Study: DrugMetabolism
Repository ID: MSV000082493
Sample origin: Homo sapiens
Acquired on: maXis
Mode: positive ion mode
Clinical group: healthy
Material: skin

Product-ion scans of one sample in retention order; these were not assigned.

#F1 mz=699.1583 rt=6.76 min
87.0407 / 63, 117.0858 / 58, 157.1037 / 39, 175.1315 / 69, 186.1235 / 63, 215.1445 / 41, 233.1726 / 46, 244.1642 / 56, 247.8332 / 61, 389.2438 / 43, 409.2712 / 67, 409.7738 / 42, 438.2909 / 90, 438.7906 / 45, 467.3176 / 58, 467.8124 / 49, 496.3341 / 48, 554.3712 / 100.

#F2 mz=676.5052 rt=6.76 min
87.0358 / 4, 115.0740 / 3, 115.1084 / 7, 117.0862 / 19, 118.0993 / 3, 173.1518 / 9, 175.1333 / 8, 176.1250 / 2, 224.1523 / 2, 231.1952 / 3, 233.1720 / 11, 264.2736 / 2, 267.2549 / 2, 337.1040 / 39, 338.1108 / 4, 365.1370 / 100, 366.1409 / 9, 673.5362 / 2.

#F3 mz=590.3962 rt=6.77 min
175.0678 / 11, 175.0895 / 13, 175.1310 / 12, 195.1008 / 10, 205.0149 / 7, 208.7961 / 7, 232.1108 / 19, 233.1098 / 10, 302.1599 / 7, 311.1873 / 7, 322.2028 / 8, 336.9963 / 7, 389.2502 / 13, 503.8041 / 7, 587.0475 / 8, 587.3062 / 26, 587.4203 / 10, 590.4028 / 100.

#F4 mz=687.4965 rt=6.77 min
87.0389 / 13, 99.0756 / 31, 101.0921 / 25, 108.0824 / 50, 115.0705 / 26, 115.1079 / 19, 117.0864 / 100, 137.1054 / 20, 157.1199 / 23, 166.1258 / 35, 173.1514 / 24, 175.1300 / 66, 185.1347 / 12, 214.1559 / 15, 231.1942 / 13, 233.1754 / 45, 234.1771 / 13, 685.4307 / 18.

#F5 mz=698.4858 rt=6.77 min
101.0930 / 9, 117.0883 / 8, 206.1356 / 6, 247.8276 / 13, 286.8604 / 8, 306.2066 / 7, 351.2280 / 13, 380.2457 / 9, 389.2507 / 6, 438.2893 / 9, 447.2988 / 7, 467.3115 / 11, 496.3407 / 9, 496.8432 / 6, 525.3514 / 10, 525.8604 / 8, 563.3866 / 7, 698.4861 / 100.

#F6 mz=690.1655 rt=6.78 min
81.0254 / 32, 101.0908 / 31, 108.0814 / 100, 115.0732 / 23, 115.1080 / 39, 117.0868 / 64, 137.1033 / 91, 157.1178 / 26, 166.1251 / 50, 173.1542 / 41, 175.1318 / 59, 195.1447 / 29, 214.1533 / 52, 215.1434 / 24, 231.1947 / 26, 233.1768 / 65, 447.2905 / 36, 505.3372 / 28.

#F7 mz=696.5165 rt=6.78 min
81.0263 / 35, 87.0378 / 35, 99.0766 / 56, 101.0903 / 35, 186.1188 / 56, 233.1759 / 56, 247.8278 / 71, 305.8723 / 38, 380.2397 / 34, 438.2873 / 67, 466.3115 / 34, 467.3112 / 100, 495.3261 / 33, 496.3322 / 52, 505.3302 / 39, 632.4232 / 35, 693.6030 / 46, 696.5163 / 40.

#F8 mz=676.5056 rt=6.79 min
108.0833 / 3, 115.0737 / 5, 115.1084 / 15, 117.0875 / 13, 137.0952 / 2, 173.1520 / 10, 174.1532 / 3, 175.1307 / 10, 177.1473 / 4, 195.1459 / 3, 234.1720 / 4, 274.2025 / 2, 291.2136 / 4, 337.1053 / 60, 338.1116 / 4, 365.1372 / 100, 366.1388 / 14, 673.5107 / 3.

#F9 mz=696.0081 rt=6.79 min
81.0264 / 53, 108.0852 / 36, 117.0884 / 62, 157.0996 / 43, 215.1458 / 72, 267.1785 / 70, 273.1889 / 38, 380.2480 / 88, 389.2541 / 43, 409.2699 / 84, 438.2800 / 100, 447.2987 / 61, 467.3053 / 73, 496.3347 / 76, 496.8333 / 57, 506.3412 / 40, 525.3559 / 95, 554.3713 / 36.

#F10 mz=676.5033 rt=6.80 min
101.0898 / 3, 115.1075 / 16, 117.0866 / 25, 118.0891 / 3, 159.1415 / 2, 173.1518 / 15, 175.1310 / 15, 232.1794 / 3, 233.1732 / 9, 234.1768 / 3, 291.2137 / 4, 337.1058 / 40, 338.1083 / 6, 365.1362 / 100, 366.1405 / 7, 407.3140 / 3, 594.6240 / 3.

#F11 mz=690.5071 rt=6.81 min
81.0276 / 36, 99.0750 / 51, 108.0812 / 59, 115.0737 / 42, 115.1087 / 36, 117.0884 / 79, 137.1042 / 34, 157.1217 / 34, 166.1264 / 100, 173.1503 / 39, 175.1309 / 59, 186.1231 / 34, 195.1495 / 67, 215.1515 / 53, 233.1725 / 61, 243.1749 / 41, 244.1648 / 42, 389.2557 / 38.

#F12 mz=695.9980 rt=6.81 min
99.0760 / 52, 108.0822 / 79, 115.1099 / 57, 117.0886 / 49, 173.1501 / 51, 175.1295 / 87, 247.8311 / 85, 313.2027 / 62, 380.2408 / 100, 389.2452 / 60, 409.2718 / 47, 438.2856 / 67, 467.3127 / 83, 496.3294 / 58, 525.3570 / 64, 583.3912 / 71, 679.4529 / 69, 680.4642 / 49.
